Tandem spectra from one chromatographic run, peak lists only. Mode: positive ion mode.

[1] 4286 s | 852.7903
550.6501 2; 551.5939 21; 552.5850 60; 553.5666 65; 577.6007 22; 578.6033 87; 579.5844 100; 580.6666 3; 581.6127 2; 835.8270 20

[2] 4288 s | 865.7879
297.7644 30; 475.4826 43; 525.5466 63; 526.5460 100; 565.7295 28; 583.5350 85; 596.4616 41; 606.7388 47; 682.8829 43; 721.8146 42; 793.9003 67; 847.7440 16; 849.7186 39; 850.3340 51; 853.1631 31

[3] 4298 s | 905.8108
327.2260 2; 565.6453 1; 578.7283 1; 579.5580 2; 580.5480 1; 581.6241 1; 582.6129 1; 599.5287 1; 601.5716 17; 602.6163 2; 603.7079 2; 604.6277 7; 605.6526 7; 606.6558 5; 607.6880 1; 608.6385 1; 621.5723 20; 622.5291 5; 623.3108 1; 629.5703 1; 631.7363 1; 632.5881 3; 649.6050 14; 650.7174 3; 870.7726 1; 888.1691 2; 888.8188 7; 905.8015 100

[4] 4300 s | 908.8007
598.1912 6; 599.0663 4; 599.8607 17; 600.6567 15; 601.7265 12; 602.6376 7; 603.6693 9; 604.7085 8; 605.6339 4; 623.6152 24; 624.7465 33; 625.5754 82; 626.6147 100; 627.6539 25; 628.6935 17; 629.7144 4; 639.5242 3; 651.5414 15; 652.6229 36; 653.4423 3; 891.0496 6

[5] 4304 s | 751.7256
341.3654 4; 361.2544 41; 364.2029 71; 389.3147 36; 391.2760 3; 392.3045 100; 414.1211 2; 477.5129 5; 480.7440 2; 508.6921 3; 537.5241 2; 569.3926 2; 570.6801 7; 611.6843 14; 634.7721 4; 650.6143 9; 653.7766 4; 654.6632 5; 668.5801 2; 679.5917 2; 708.4183 2; 709.4886 15; 710.3765 7; 723.7438 3; 725.0443 3; 733.6494 10; 734.7887 34; 735.6018 12

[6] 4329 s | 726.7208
91.8709 19; 91.8781 18; 102.0173 22; 129.0124 18; 192.8763 17; 247.2902 18; 256.1258 20; 264.2688 91; 266.1883 18; 283.2636 41; 284.2677 64; 285.2706 20; 311.2924 39; 340.3252 33; 362.2810 41; 363.2896 100; 364.2596 41; 452.4561 46; 453.4532 31; 480.4778 35; 481.4907 40; 502.9957 20; 542.8970 21; 579.0997 19; 585.5314 20; 628.5414 24; 636.7369 19; 701.4548 27

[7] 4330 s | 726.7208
256.2693 20; 283.2285 38; 284.2316 66; 298.3049 12; 311.3713 36; 312.2704 48; 313.2717 20; 339.3373 20; 340.3787 17; 363.3914 13; 364.3965 21; 424.4239 23; 425.4263 27; 439.5300 15; 451.4167 22; 452.4823 74; 453.4697 80; 466.5049 26; 467.5140 28; 479.5775 25; 481.5612 100; 494.6596 14; 495.6818 15; 509.5528 24; 546.6708 21; 585.6693 23; 708.6484 50; 709.5638 32

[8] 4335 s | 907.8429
437.4840 2; 465.3902 2; 577.6367 10; 578.5607 22; 579.5539 28; 580.5533 30; 581.6420 14; 582.6505 6; 603.6180 9; 604.5895 26; 605.5745 54; 606.6371 100; 607.6384 98; 608.5666 78; 609.6196 6; 610.7996 4; 632.7399 8; 633.6592 18; 634.6320 23; 635.6517 4; 636.6804 2; 651.6604 4; 799.9280 4; 849.6841 3; 872.7999 3; 889.0475 4; 889.8887 9; 890.9148 58

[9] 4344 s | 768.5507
331.2867 7; 372.3323 9; 432.3757 10; 463.5059 11; 465.2868 26; 502.2032 45; 518.0889 38; 558.7700 10; 588.6313 56; 606.5658 19; 627.4186 46; 632.8405 18; 654.7540 15; 692.8243 11; 709.6544 26; 711.0184 100; 726.8701 25; 736.9362 27; 743.9240 38; 747.3715 10; 750.5204 37

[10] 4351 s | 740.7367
284.2612 15; 297.3058 36; 298.2297 50; 299.3637 24; 311.3001 14; 325.3158 39; 326.2780 61; 327.3304 27; 340.3848 15; 353.3630 26; 354.3485 39; 355.4098 25; 423.4023 14; 424.4975 49; 425.4255 24; 439.4185 15; 451.5007 24; 452.5021 56; 453.5188 73; 466.4235 35; 479.5373 20; 480.4903 77; 481.5023 100; 508.6112 19; 509.5455 25; 599.6069 76; 722.7148 14; 723.6333 33

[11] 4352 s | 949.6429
307.2197 3; 339.9263 6; 377.2510 3; 390.2000 2; 393.3586 2; 405.2815 2; 411.3379 2; 497.5514 2; 557.5864 51; 563.6683 5; 575.6860 100; 619.6333 4; 621.4507 2; 664.5504 3; 667.6107 5; 669.6639 2; 675.6180 2; 691.5079 3; 738.8508 3; 742.6274 3; 744.1918 5; 789.8105 2; 791.6716 2; 912.1375 6; 913.7935 8; 931.2007 10; 932.1174 9; 932.7751 5

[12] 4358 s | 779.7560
371.2588 2; 390.1326 3; 391.3968 5; 392.3461 3; 393.3416 2; 394.4414 3; 407.2455 2; 411.1360 100; 412.7942 3; 493.2053 3; 575.5067 2; 589.5140 2; 597.7507 2; 599.7274 2; 609.5258 1; 637.6389 3; 638.6344 9; 642.6821 4; 653.6371 3; 681.6931 3; 684.4426 2; 694.7140 2; 720.4248 2; 723.8859 2; 743.7922 2; 755.9650 2; 761.6066 11; 771.3152 3

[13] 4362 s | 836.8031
143.8853 5; 184.0728 100; 185.0766 14; 247.1803 5; 250.7255 4; 283.1613 4; 287.2866 4; 288.9383 5; 309.2289 4; 489.8289 5; 588.9125 4; 642.9913 5; 733.3875 5

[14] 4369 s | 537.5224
99.0713 3; 225.2245 4; 253.2613 4; 281.3015 33; 282.2140 19; 297.2821 5; 318.3894 3; 365.2503 4; 383.4192 3; 399.3262 4; 405.2602 8; 421.6970 3; 424.9475 4; 445.4751 3; 447.4732 3; 448.1117 2; 454.9231 3; 465.7872 3; 477.3455 3; 479.2853 4; 480.2328 3; 481.9706 3; 502.4749 4; 504.0853 39; 520.0453 100; 520.8596 5; 524.1075 3; 528.2230 2

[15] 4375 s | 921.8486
311.1658 8; 339.9341 10; 494.5972 9; 507.5298 9; 529.6222 38; 536.6552 16; 547.4987 42; 573.4350 7; 578.0414 11; 620.6836 14; 635.8268 7; 637.6769 12; 650.7700 20; 661.7540 11; 662.8406 14; 665.5256 13; 676.7217 13; 690.7452 16; 836.5640 14; 838.2395 18; 838.9182 13; 858.9132 9; 861.1627 26; 869.9526 7; 889.2472 10; 891.6356 16; 903.5144 48; 904.9053 100

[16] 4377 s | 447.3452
99.0861 13; 141.0500 57; 149.0332 4; 277.1922 1; 288.0481 5; 289.1267 100; 305.3108 1; 307.2069 22; 336.2793 1; 429.2745 2; 430.3114 3

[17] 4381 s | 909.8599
383.1961 9; 467.3746 10; 523.5392 22; 537.7559 9; 579.7284 20; 580.6816 17; 581.5233 14; 606.7311 26; 607.6757 95; 608.6458 99; 609.7194 26; 625.1256 11; 634.0654 21; 635.7087 26; 636.6292 53; 637.4366 18; 649.5394 37; 653.5156 16; 665.7753 19; 693.3887 10; 824.6853 16; 825.9008 11; 827.9041 19; 864.7850 11; 891.7863 100; 892.9003 84; 893.8889 9; 900.4487 24

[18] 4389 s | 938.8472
461.4055 11; 500.4129 7; 515.4178 7; 559.6002 13; 569.4241 9; 594.0863 10; 597.5444 9; 598.7400 10; 626.1072 7; 711.7461 10; 724.7439 13; 762.5870 11; 777.8318 10; 806.7777 9; 824.8986 7; 840.9813 10; 851.6190 9; 854.9517 9; 878.8345 10; 879.6229 15; 883.6776 9; 893.9880 16; 898.1449 11; 910.7778 14; 920.0394 24; 920.9167 100; 921.8448 85; 922.6436 22

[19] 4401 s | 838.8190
184.0401 100; 313.1834 13; 383.2708 14; 400.3941 10; 442.1863 12; 471.4921 13; 486.3933 12; 523.4885 11; 539.7214 15; 555.2506 12; 602.4062 29; 653.7965 13; 658.7097 33; 665.7376 15; 676.9343 12; 754.7587 11; 761.5020 31; 762.3915 14; 767.9185 10; 777.5234 17; 779.5410 28; 780.5924 13; 782.8594 16; 791.6553 43; 802.9200 12; 803.9437 21; 820.9066 71; 821.7161 30

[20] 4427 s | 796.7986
102.9001 24; 183.0098 28; 184.0733 89; 264.2683 100; 281.9205 27; 420.2555 25; 429.1886 30; 558.2771 36; 576.6520 29; 597.7486 30; 630.8327 31; 743.4886 23; 743.5800 25

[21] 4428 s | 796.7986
340.3580 4; 353.3933 6; 355.3799 5; 368.3320 4; 410.3329 5; 424.4690 8; 438.5087 6; 451.4583 6; 453.4870 8; 466.4536 4; 479.6714 6; 480.5382 10; 507.5391 5; 508.6181 6; 509.6045 7; 523.7229 13; 537.4465 7; 551.8761 6; 604.6696 5; 616.7192 17; 634.8363 5; 655.5931 100; 736.7913 4; 753.6815 7; 761.8737 4; 763.6407 5; 778.8268 14; 779.6188 11

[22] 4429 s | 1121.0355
383.4013 4; 398.0830 14; 423.4172 7; 629.7975 5; 680.1177 29; 791.8660 14; 819.7705 28; 870.6986 20; 878.7146 15; 889.1260 12; 907.3705 14; 962.9659 19; 1001.3302 16; 1052.0974 30; 1061.5509 24; 1063.3800 9; 1073.4866 39; 1076.4349 21; 1077.1382 14; 1078.8801 4; 1085.3713 25; 1089.4717 13; 1093.3231 36; 1102.1711 10; 1103.2192 100; 1104.0750 27; 1104.9117 6

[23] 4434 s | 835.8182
183.9831 100; 185.0887 18; 311.1953 7; 355.0281 6; 356.0311 6; 373.3580 7; 449.2933 6; 453.7399 10; 467.4474 7; 479.6535 6; 519.1518 6; 552.4186 6; 579.7532 10; 607.9938 7; 655.8192 10; 667.7246 9; 694.5054 13; 723.4910 19; 737.9895 11; 751.8982 7; 756.7649 11; 785.6528 9; 790.7344 20; 792.3198 9; 793.1787 6; 798.1411 7; 818.0028 37; 818.6576 20

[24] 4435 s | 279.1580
95.0545 7; 115.1253 22; 149.0540 27; 157.1163 26; 163.0741 4; 165.1068 16; 167.0434 41; 191.2126 31; 199.0802 14; 205.1245 34; 219.0267 10; 220.2029 12; 222.9413 7; 225.2625 6; 236.1237 8; 236.9713 22; 243.1684 26; 259.1860 9; 261.2641 100; 264.0715 14

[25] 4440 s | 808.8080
113.9782 4; 132.1366 4; 171.1663 3; 175.8005 4; 184.0728 100; 185.0768 11; 197.1723 4; 237.0764 3; 349.4083 4; 399.8368 4; 557.5104 4; 575.9952 4; 701.6179 4

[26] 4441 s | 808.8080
183.9824 37; 184.9064 13; 339.2865 8; 340.3045 21; 367.3370 36; 368.3776 12; 395.3939 39; 396.3944 46; 410.4993 10; 423.4032 79; 424.4109 100; 435.4832 9; 437.4713 15; 438.4443 16; 451.4154 46; 452.5060 72; 465.5624 18; 479.5535 25; 480.5368 57; 494.4831 9; 507.7101 13; 508.5513 18; 629.7457 12; 711.9066 8; 750.5759 24; 751.7003 9; 791.7202 26; 792.7351 12

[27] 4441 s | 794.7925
91.8994 5; 107.9727 6; 115.0572 4; 184.0727 10; 190.0699 6; 191.0287 5; 196.0853 5; 228.0844 6; 252.2649 10; 264.2679 100; 268.8501 5; 282.2773 11; 444.7661 6; 501.7888 6; 533.4223 7; 653.5622 8; 681.8318 5; 691.3439 6; 732.6171 6

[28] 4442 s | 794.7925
183.8824 3; 225.0979 6; 264.2086 27; 265.1909 8; 325.2749 6; 367.7120 3; 419.2359 6; 453.3616 11; 572.7363 5; 593.2139 11; 613.6371 9; 614.6963 71; 628.5443 4; 632.6694 31; 651.4375 5; 653.1066 13; 653.7108 100; 654.7269 7; 656.2222 6; 671.7119 8; 706.3602 7; 711.5459 4; 731.7101 5; 734.5762 11; 751.0089 7; 751.6571 7; 776.9833 12; 777.8105 8

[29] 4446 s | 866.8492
256.1016 14; 395.3193 7; 446.7789 6; 474.6903 16; 491.5876 34; 492.5736 9; 496.5402 12; 546.5988 8; 579.8577 7; 587.2620 6; 603.6218 7; 615.0464 11; 621.6434 10; 622.7381 9; 681.6035 16; 683.4850 22; 684.5708 38; 725.6433 7; 753.7968 6; 778.5979 10; 781.7390 9; 782.7124 14; 807.5189 100; 808.5452 19; 840.1444 9; 847.9475 18; 848.9006 32; 850.0012 44

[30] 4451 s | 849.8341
215.1674 5; 255.2552 4; 392.2690 13; 398.4546 6; 445.3361 3; 447.2692 3; 453.5338 6; 509.3176 5; 550.6600 2; 565.1908 5; 593.3335 2; 659.7059 3; 705.7975 4; 729.7882 2; 750.9735 5; 757.5143 3; 776.3370 5; 789.7517 4; 790.7322 4; 792.4061 5; 807.6272 8; 816.9735 4; 821.8995 4; 829.1857 3; 831.7260 24; 832.8019 15; 840.7670 6; 849.8363 100

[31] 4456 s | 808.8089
166.0175 3; 183.9842 100; 185.0289 5; 186.0182 3; 263.9020 4; 392.3536 10; 423.4140 5; 430.1789 4; 497.7512 4; 507.5426 7; 549.2844 3; 563.4327 5; 625.6063 7; 628.5311 44; 629.1321 5; 646.8262 15; 658.4366 5; 707.6338 2; 721.3829 2; 749.4688 30; 750.7124 5; 762.8965 4; 770.8694 3; 781.1918 7; 781.8147 3; 790.5780 24; 791.9224 6; 792.6082 3

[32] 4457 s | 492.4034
141.1286 1; 168.9559 1; 289.3308 1; 352.3260 1; 375.4234 1; 391.2052 1; 394.2136 1; 401.0928 1; 418.1084 2; 428.4351 1; 432.2974 3; 433.2520 1; 434.3122 2; 446.4633 6; 447.3222 100; 456.3229 1; 474.3678 13; 475.2931 8; 484.1085 2

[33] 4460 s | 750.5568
230.2231 4; 322.1929 4; 325.9424 4; 338.3443 4; 354.1786 3; 361.2713 22; 364.2086 35; 365.2264 53; 366.2979 19; 385.3475 3; 386.3007 13; 387.3166 21; 390.2768 94; 391.0665 12; 484.3177 3; 589.2102 6; 590.9294 3; 596.6870 4; 607.7629 5; 609.6045 100; 610.6165 3; 648.5261 3; 665.2930 7; 690.6233 3; 718.9299 3; 719.8002 6; 732.6653 53; 733.5420 6

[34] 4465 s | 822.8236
340.3366 11; 353.3705 66; 354.4221 34; 368.3342 16; 381.3890 51; 382.4620 54; 395.4139 35; 396.3905 19; 409.3913 31; 410.3343 24; 423.4494 30; 424.4521 22; 451.4287 28; 452.4777 44; 465.5431 56; 466.5119 26; 479.4383 70; 480.4746 87; 493.5435 19; 494.5141 16; 507.5796 77; 508.5551 100; 522.7115 11; 535.5336 24; 536.6513 23; 550.7085 13; 788.6660 14; 806.8389 26

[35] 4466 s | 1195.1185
489.6716 14; 491.6526 15; 534.2444 11; 545.6151 14; 651.8167 20; 673.8766 14; 709.9594 18; 799.7346 16; 831.7670 12; 843.6866 12; 849.8212 41; 853.8124 24; 895.3889 14; 896.9352 12; 897.9468 27; 939.9890 25; 942.7242 13; 987.9821 13; 1021.2435 25; 1057.6371 22; 1095.9731 18; 1102.0391 11; 1138.8499 12; 1147.0449 17; 1158.6886 12; 1176.7053 100; 1177.4655 53; 1178.3188 68

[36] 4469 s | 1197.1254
356.2171 10; 470.6711 11; 523.2635 18; 567.4315 13; 619.8805 10; 655.4786 16; 767.8306 10; 784.5846 18; 817.9211 25; 818.9086 18; 843.5128 11; 847.8577 13; 880.0002 14; 889.6130 14; 961.9785 29; 1002.1541 16; 1064.2017 19; 1068.6458 23; 1073.0388 12; 1079.2046 10; 1137.3308 36; 1152.9017 16; 1162.4060 26; 1164.5447 12; 1165.6345 13; 1178.5496 17; 1179.4624 100; 1180.2111 66

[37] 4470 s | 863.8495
383.2394 14; 431.4962 15; 437.3646 17; 453.3721 10; 548.9858 11; 575.3770 26; 623.6656 13; 655.6343 14; 676.0350 15; 678.4896 17; 679.6206 13; 705.6372 10; 739.6350 25; 740.6492 19; 743.6469 9; 752.6329 17; 757.8159 9; 765.6819 42; 773.6538 20; 777.4274 11; 800.7979 23; 803.2859 43; 805.9807 17; 825.0525 13; 827.1315 18; 828.9060 14; 845.9568 100; 846.8295 36

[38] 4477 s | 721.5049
184.0341 39; 185.0571 12; 284.2410 10; 513.5867 13; 517.3141 12; 545.4393 9; 551.3922 9; 578.6490 10; 580.6211 60; 590.2941 9; 594.7274 11; 595.5204 17; 598.6831 9; 599.6642 8; 606.6017 14; 623.8713 23; 633.5148 8; 635.4469 9; 647.6484 10; 649.8270 11; 659.0526 10; 661.4213 51; 663.5635 13; 675.1613 11; 685.3319 11; 694.1667 11; 703.5436 100; 704.5951 29

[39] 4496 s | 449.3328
85.1163 13; 99.0939 6; 141.1403 19; 142.1070 12; 143.1066 13; 179.1619 5; 203.1090 4; 211.1249 3; 221.0328 3; 289.0957 4; 290.1131 24; 291.1363 27; 308.2622 10; 309.2762 7; 346.7720 4; 361.9260 6; 371.3447 4; 386.2269 4; 391.2046 9; 403.3624 11; 407.3771 7; 413.3000 11; 414.1951 3; 421.1544 6; 422.4328 6; 430.2115 10; 431.3709 100; 432.3706 14

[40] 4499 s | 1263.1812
313.2646 8; 347.2589 16; 357.2291 9; 506.8445 8; 509.6886 12; 557.5935 20; 560.7149 17; 667.9011 14; 671.1036 7; 681.6487 10; 695.7114 13; 750.9415 16; 756.8457 8; 761.9122 9; 844.9392 9; 848.9354 8; 892.8008 8; 899.7997 15; 940.0948 11; 954.8997 8; 982.9250 9; 1091.2125 11; 1189.2000 7; 1203.3503 15; 1204.0449 8; 1209.5035 13; 1247.0570 100; 1247.9436 21

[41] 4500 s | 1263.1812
339.3648 27; 433.5021 31; 864.4725 47; 942.3036 21; 956.2795 37; 983.8141 6; 1008.5331 15; 1136.1630 16; 1160.4979 41; 1175.6586 31; 1203.2957 28; 1204.7257 59; 1212.3069 34; 1228.2479 37; 1230.6299 55; 1232.9030 35; 1244.2803 14; 1245.5104 100; 1246.1694 89

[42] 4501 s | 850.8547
353.2998 71; 381.3596 66; 382.3524 27; 409.3276 44; 410.4548 66; 424.3660 38; 437.4008 36; 438.7310 67; 452.5513 70; 465.5085 39; 466.6616 34; 479.5337 100; 480.5240 58; 493.5222 49; 494.5591 75; 507.6193 61; 509.9094 26; 521.4599 47; 535.5248 48; 536.5443 37; 550.8069 24; 565.1473 31; 578.6870 44; 648.7890 31; 705.5549 31; 819.9493 55; 833.7321 91; 834.7223 39

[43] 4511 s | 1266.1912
297.1867 6; 375.4565 6; 415.2907 7; 570.4254 8; 680.6765 7; 686.8666 7; 751.6985 8; 753.7076 7; 767.9314 6; 775.5547 21; 817.6851 9; 819.1844 8; 822.6952 11; 832.0110 7; 856.0215 9; 878.7920 5; 920.1570 10; 957.3610 5; 975.9435 6; 1023.9250 6; 1076.5273 6; 1155.2389 9; 1169.4014 9; 1192.3053 6; 1205.7740 9; 1207.1467 6; 1231.3149 15; 1249.0967 100

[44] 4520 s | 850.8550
353.2583 14; 381.3794 35; 409.4299 17; 411.7047 23; 413.7596 15; 423.1740 14; 437.7881 17; 451.4499 11; 465.3659 13; 479.7881 21; 523.4628 17; 551.5814 69; 553.4327 9; 577.6426 100; 595.5736 12; 604.6174 9; 670.8594 12; 702.5564 11; 709.5618 13; 790.7800 27; 792.5986 80; 797.9042 16; 806.0905 10; 814.4789 9; 825.3079 10; 826.2557 17; 832.8044 42; 833.7778 32

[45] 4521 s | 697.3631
181.1749 3; 287.2028 4; 307.1672 7; 311.2976 12; 323.3166 79; 340.0996 34; 379.2763 4; 437.3716 5; 445.0782 3; 475.3083 3; 483.3595 9; 491.5887 4; 538.5922 4; 545.4783 3; 551.4158 3; 577.6576 8; 579.2502 4; 599.5531 44; 607.9804 3; 612.4761 3; 623.5093 5; 637.3665 10; 639.3693 5; 650.6283 4; 651.8383 3; 653.8121 3; 678.7000 13; 680.2831 100

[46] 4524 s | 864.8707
368.3128 19; 382.6858 12; 395.4297 42; 396.4402 31; 409.4005 16; 423.4515 99; 424.4984 81; 451.4761 74; 452.4826 81; 465.4756 13; 478.3855 13; 479.5336 93; 480.5157 96; 491.5772 31; 494.5094 12; 507.5853 100; 508.5670 93; 521.6158 19; 535.5711 16; 536.6315 59; 680.5907 18; 683.6412 28; 780.5826 16; 783.7197 16; 807.4885 73; 830.1008 19; 832.5734 11; 848.7910 47

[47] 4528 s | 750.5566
184.1389 3; 185.0453 2; 312.3590 2; 361.3026 33; 364.2385 30; 365.2164 38; 366.3293 18; 369.4555 2; 385.4207 8; 386.2828 7; 387.2632 21; 390.3018 100; 509.4385 2; 510.4672 4; 607.5707 2; 609.5582 83; 627.6160 2; 640.6011 2; 652.6667 3; 690.6937 2; 705.7163 3; 707.6379 9; 708.7781 2; 715.6293 3; 731.9908 10; 732.6316 51; 733.6582 11; 740.9545 5

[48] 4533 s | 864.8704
367.3860 43; 395.4179 62; 409.4544 16; 423.3983 100; 451.4790 91; 465.7281 28; 479.4435 54; 507.6500 50; 521.6652 21; 535.5630 62; 563.6710 33; 577.6923 40; 603.7045 17; 664.6182 16; 673.8748 32; 679.7112 41; 701.6187 17; 776.8934 25; 778.3059 27; 782.7552 54; 804.7955 25; 806.6049 22; 819.1813 23; 824.0513 20; 828.2336 31; 837.1538 53; 846.9657 48; 847.8125 34

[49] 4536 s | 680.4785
171.7859 5; 340.1556 7; 365.4455 5; 366.2771 5; 380.9545 6; 413.3273 4; 439.2243 5; 469.1168 5; 527.1913 7; 537.5220 6; 567.3923 11; 568.4062 23; 575.3912 7; 593.4813 5; 600.9034 5; 603.3776 4; 606.4167 12; 608.6263 20; 616.4422 6; 620.6937 12; 624.5130 49; 632.6271 8; 637.6302 11; 645.5767 6; 648.7300 4; 650.4926 7; 662.4741 100; 663.4957 64

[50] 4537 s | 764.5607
91.0539 2; 93.0695 1; 95.0855 3; 102.1275 9; 105.0695 2; 109.1007 3; 119.0850 2; 123.1169 1; 131.0847 3; 131.8231 1; 136.9389 1; 184.0728 100; 185.0764 25; 186.0768 13; 239.2364 2; 245.9806 1; 308.8192 1; 313.2735 3; 329.3017 1; 385.2749 3; 430.7706 1; 442.4655 1; 504.5021 1; 623.5009 72; 624.2243 1; 661.3209 1

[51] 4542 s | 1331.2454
549.6635 23; 617.7029 99; 619.8668 56; 695.7278 22; 707.8400 50; 959.9662 50; 970.8528 24; 1075.8900 89; 1204.3397 20; 1274.4697 100; 1275.9349 45; 1313.3816 40; 1314.6295 73

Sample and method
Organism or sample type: Mus musculus
Mass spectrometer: LTQ Orbitrap Velos
Study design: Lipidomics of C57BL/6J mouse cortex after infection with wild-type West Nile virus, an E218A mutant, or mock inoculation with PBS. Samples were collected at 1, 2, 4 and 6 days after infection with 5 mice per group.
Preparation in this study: MPLEx chloroform/methanol extraction of homogenized cortex, lipid phase analysed by reversed-phase LC-MS/MS (C18 HSS T3 150 mm column), positive mode, LTQ Orbitrap Velos.
Treatment: mock (PBS)
Extract: MPLEx chloroform/methanol, lipid phase
Strain: C57BL/6J
Method: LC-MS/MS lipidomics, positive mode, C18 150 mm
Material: brain cortex
Time: 1 days
Study: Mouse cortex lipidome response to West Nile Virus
